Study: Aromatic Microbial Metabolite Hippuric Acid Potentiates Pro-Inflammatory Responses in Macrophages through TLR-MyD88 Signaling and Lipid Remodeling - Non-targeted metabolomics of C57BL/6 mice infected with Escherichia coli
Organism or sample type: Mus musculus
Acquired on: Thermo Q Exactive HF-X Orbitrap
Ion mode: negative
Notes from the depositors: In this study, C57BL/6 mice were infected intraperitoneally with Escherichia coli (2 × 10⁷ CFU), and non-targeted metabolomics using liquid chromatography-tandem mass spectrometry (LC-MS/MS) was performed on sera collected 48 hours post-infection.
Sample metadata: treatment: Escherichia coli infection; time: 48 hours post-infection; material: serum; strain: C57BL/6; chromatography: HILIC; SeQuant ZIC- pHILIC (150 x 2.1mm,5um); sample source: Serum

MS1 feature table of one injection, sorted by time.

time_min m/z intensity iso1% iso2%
10.11 136.007 2.3e5 - -
10.11 241.980 2.2e5 - -
10.11 199.965 2.1e5 - -
10.13 334.880 2.1e6 7 4
10.13 178.884 6.6e5 - -
10.13 98.974 3.6e5 - -
10.13 96.968 3.2e5 - -
10.13 297.946 2.1e5 - -
10.15 93.035 3.4e6 - -
10.15 292.924 2.4e6 - -
10.15 91.022 2.2e6 - -
10.15 101.061 1.3e6 - -
10.15 534.805 2.8e5 - -
10.15 158.925 2.5e5 - -
10.15 610.800 2.4e5 - -
10.15 394.856 2.1e5 - -
10.17 174.957 3.6e6 - -
10.17 414.846 1.9e6 6 -
10.17 512.823 8.8e5 - -
10.17 71.014 5.8e5 - -
10.17 390.901 3.7e5 - -
10.17 319.928 3.3e5 - -
10.17 198.918 2.3e5 - -
10.18 314.906 9.1e5 - -
10.18 238.977 6.7e5 - -
10.18 412.883 5.7e5 - -
10.18 436.828 4.2e5 - -
10.20 230.991 2.7e6 4 -
10.20 72.993 5.0e5 - -
10.20 232.940 3.3e5 - -
10.20 412.870 2.2e5 - -
10.22 89.024 4.1e6 3 -
10.22 274.025 1.3e6 9 35
10.22 308.992 7.7e5 - -
10.22 290.982 2.7e5 - -
10.22 474.813 2.5e5 - -
10.22 483.999 2.3e5 - -
10.24 133.011 3.2e6 - -
10.24 133.018 2.4e6 - -
10.24 71.014 1.1e6 - -
10.24 133.019 9.9e5 - -
10.24 133.001 9.7e5 - -
10.24 133.024 6.5e5 - -
10.24 133.028 5.7e5 - -
10.24 133.021 5.5e5 - -
10.24 72.993 4.6e5 - -
10.24 386.970 4.4e5 - -
10.24 267.036 3.2e5 - -
10.26 331.948 9.9e5 - -
10.26 133.462 4.0e5 - -
10.26 132.569 3.9e5 - -
10.26 252.973 3.3e5 - -
10.26 240.995 3.0e5 - -
10.28 219.176 3.4e6 - -
10.28 425.081 3.1e6 13 9
10.28 481.001 3.0e6 13 43
10.28 133.026 9.3e5 - -
10.28 578.978 9.0e5 15 43
10.28 239.997 6.7e5 16 -
10.28 133.023 4.6e5 - -
10.28 482.102 2.9e5 - -
10.28 484.993 2.4e5 - -
10.28 132.991 2.2e5 - -
10.30 138.020 3.1e6 - -
10.30 423.979 4.6e5 - -
10.30 368.059 4.6e5 - -
10.30 316.954 4.0e5 - -
10.30 133.018 3.2e5 - -
10.32 176.936 2.3e6 - -
10.32 91.022 2.2e6 - -
10.32 143.108 2.0e6 - -
10.32 87.045 1.0e6 - -
10.32 274.141 5.5e5 - -
10.32 96.977 3.9e5 - -
10.32 254.937 2.2e5 - -
10.32 425.975 2.0e5 - -
10.34 230.997 1.4e6 8 5
10.34 194.906 6.3e5 - -
10.34 272.948 2.9e5 - -
10.35 135.030 3.1e6 4 -
10.35 259.023 2.2e6 7 -
10.35 101.061 1.2e6 - -
10.35 207.015 9.6e5 7 -
10.35 236.988 3.5e5 - -
10.35 314.965 2.1e5 - -
10.37 152.986 5.5e5 - -
10.39 135.030 3.9e6 3 -
10.39 236.903 1.2e6 - -
10.39 289.033 1.2e6 8 -
10.39 156.946 1.0e6 - -
10.39 351.057 6.1e5 12 -
10.39 357.000 4.8e5 - -
10.39 356.862 2.8e5 - -
10.41 89.024 1.5e6 - -
10.41 426.065 2.1e5 - -
10.43 152.986 1.4e6 - -
10.47 84.009 3.6e6 - -
10.47 101.061 1.2e6 - -
10.49 152.986 1.1e6 - -
10.49 256.991 6.5e5 - -
